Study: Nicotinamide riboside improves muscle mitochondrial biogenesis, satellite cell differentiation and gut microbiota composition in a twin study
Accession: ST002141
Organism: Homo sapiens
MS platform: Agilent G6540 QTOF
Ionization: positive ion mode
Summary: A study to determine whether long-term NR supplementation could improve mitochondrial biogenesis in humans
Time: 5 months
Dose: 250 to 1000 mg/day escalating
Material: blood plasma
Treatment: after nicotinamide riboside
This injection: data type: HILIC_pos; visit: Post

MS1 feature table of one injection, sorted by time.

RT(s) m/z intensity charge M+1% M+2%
495 266.222 3.9e2 - - -
496 123.055 4.2e2 - - -
496 203.063 5.4e2 - - -
497 199.131 8.7e2 - - -
497 307.911 4.9e2 - - -
497 272.230 4.7e2 - - -
497 89.060 4.4e2 - - -
497 395.358 6.7e2 - - -
498 211.002 7.8e2 - - -
498 244.190 5.1e2 - - -
498 157.170 5.1e2 - - -
498 147.983 4.8e2 - - -
498 275.928 4.7e2 - - -
499 707.490 5.2e2 - - -
499 168.123 5.1e2 - - -
500 243.288 4.5e2 - - -
500 195.149 4.3e2 - - -
500 527.436 5.8e2 - - -
500 538.537 4.2e2 - - -
501 384.404 6.3e2 - - -
501 227.174 5.9e2 - - -
501 628.501 4.2e2 - - -
502 468.389 8.5e2 - - -
502 177.957 6.9e2 - - -
502 556.438 5.6e2 - - -
502 378.323 5.2e2 - - -
502 393.289 3.8e2 - - -
502 437.343 4.4e2 - - -
503 235.000 1.5e3 - - -
503 272.234 3.8e2 - - -
504 420.007 2.0e3 - - -
504 378.981 1.2e3 - - -
504 503.960 8.0e2 - - -
504 476.955 6.3e2 - - -
504 145.076 5.2e2 - - -
504 229.199 4.3e2 - - -
504 358.368 4.0e2 - - -
504 261.962 3.9e2 - - -
504 166.122 3.9e2 - - -
505 168.124 6.8e2 - - -
